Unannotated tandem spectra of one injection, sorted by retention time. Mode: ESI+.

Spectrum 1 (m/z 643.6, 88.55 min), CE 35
335.2 999
624.9 942
336.4 842
487.5 639
397.3 427
445.3 426
478.4 397
555.3 352
601.9 351
512.1 310

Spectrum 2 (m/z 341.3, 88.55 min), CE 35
325.3 999
307.3 74
301.2 53

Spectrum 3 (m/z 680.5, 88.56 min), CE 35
663.3 999
662.3 559
631.3 467
619.9 394
519.0 390
602.5 295
617.2 275
426.9 270
531.6 265
552.0 240

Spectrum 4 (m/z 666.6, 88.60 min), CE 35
610.4 999
649.3 506
589.4 419
648.3 359
505.1 352
519.9 241
552.9 228
617.7 225
560.3 217
480.6 209

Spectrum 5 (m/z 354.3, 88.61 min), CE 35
313.2 999
331.0 409
336.2 202
295.1 58

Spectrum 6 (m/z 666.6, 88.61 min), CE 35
649.4 999
621.3 635
569.3 413
493.1 395
447.3 374
650.1 367
355.2 330
595.0 317
428.8 298
341.2 293

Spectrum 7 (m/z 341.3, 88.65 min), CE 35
323.3 999
305.2 52
247.2 44

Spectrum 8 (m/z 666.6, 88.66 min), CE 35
648.5 999
610.4 552
554.2 486
553.4 437
484.5 412
609.2 399
656.9 355
571.0 354
512.4 326
507.5 319

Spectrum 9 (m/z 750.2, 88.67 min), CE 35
732.3 999
677.6 959
415.4 951
731.5 698
718.5 647
568.4 645
682.4 589
720.8 574
714.6 531
453.0 516

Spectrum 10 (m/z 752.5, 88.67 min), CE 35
735.2 999
733.6 170
321.1 118
647.4 109
282.2 68
517.0 57
485.1 56
541.2 54
479.4 47
263.1 46

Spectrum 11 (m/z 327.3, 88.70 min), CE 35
310.1 999
282.1 63
214.1 47
297.3 41

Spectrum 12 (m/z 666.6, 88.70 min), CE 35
610.4 999
609.7 654
649.6 645
553.6 530
605.2 523
579.1 499
581.2 497
367.1 393
601.9 355
616.4 317

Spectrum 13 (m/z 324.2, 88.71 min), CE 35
268.1 999

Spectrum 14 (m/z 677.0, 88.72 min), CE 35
658.4 999
627.0 481
659.5 479
333.3 472
545.5 441
648.2 441
399.4 432
621.8 414
231.0 352
519.3 349

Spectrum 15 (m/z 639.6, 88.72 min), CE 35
389.2 999
621.3 873
406.5 494
603.1 339
371.2 258
369.4 245
567.0 234
611.6 229
539.4 191
219.1 190

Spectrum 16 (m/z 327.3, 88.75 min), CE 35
310.2 999
282.3 96
250.3 70
228.1 45
292.2 42

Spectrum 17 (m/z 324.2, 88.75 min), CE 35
268.1 999

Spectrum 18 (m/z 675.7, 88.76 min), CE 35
639.2 999
603.3 747
659.3 724
632.8 623
657.2 603
425.1 513
435.4 501
305.1 495
382.4 485
360.2 469

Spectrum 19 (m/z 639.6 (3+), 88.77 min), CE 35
621.4 999
611.4 408
389.3 406
609.5 262
593.7 192
603.1 166
371.2 148
595.8 134
391.4 130
291.2 118

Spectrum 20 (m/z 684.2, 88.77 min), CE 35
429.0 999
341.0 359
355.1 122
325.0 113
665.4 88
267.0 59
666.3 48
358.8 44

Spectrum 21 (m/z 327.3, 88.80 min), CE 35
310.2 999
297.1 96
250.3 90
282.1 75
249.5 50
214.0 49

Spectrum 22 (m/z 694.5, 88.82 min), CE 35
663.3 999
607.3 57

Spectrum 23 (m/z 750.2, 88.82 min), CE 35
731.4 999
732.1 807
369.2 556
483.3 524
489.6 497
635.7 463
590.4 417
608.5 386
382.3 382
459.6 370

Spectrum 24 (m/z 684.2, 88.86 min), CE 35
429.0 999
341.0 523
355.1 195
665.9 137
325.1 52
251.0 47

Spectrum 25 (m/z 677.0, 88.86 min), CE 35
505.4 999
203.3 631
659.6 564
515.2 544
563.5 497
643.3 487
677.1 466
501.0 431
589.3 412
556.3 388

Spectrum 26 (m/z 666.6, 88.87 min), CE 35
649.3 999
640.5 185
657.3 155
626.2 140
601.7 140
429.1 137
618.1 132
321.3 115
650.3 110
546.8 104

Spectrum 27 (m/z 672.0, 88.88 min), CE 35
654.5 999
653.5 973
381.3 685
570.7 522
225.2 368
265.3 343
597.3 338
500.1 304
417.4 296
583.4 275

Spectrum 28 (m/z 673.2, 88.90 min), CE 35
654.4 999
600.5 711
655.4 524
542.9 411
641.6 350
541.1 333
627.5 321
294.0 321
480.3 300
448.5 299

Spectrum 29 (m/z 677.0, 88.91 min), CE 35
659.6 999
658.1 879
658.9 768
284.2 689
500.9 684
401.3 553
393.3 365
519.2 361
408.4 350
414.7 275

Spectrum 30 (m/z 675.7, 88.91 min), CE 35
657.4 999
546.1 850
658.0 757
666.6 746
625.9 691
471.2 608
639.3 605
515.0 590
599.7 554
351.3 510

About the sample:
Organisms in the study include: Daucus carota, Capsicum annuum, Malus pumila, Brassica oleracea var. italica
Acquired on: LTQ-FT (Thermo Fisher Scientific)
Sample: tissue: peeled bulb; isolate: KDRI2022_SE62_KP012; organism: Allium cepa
Study: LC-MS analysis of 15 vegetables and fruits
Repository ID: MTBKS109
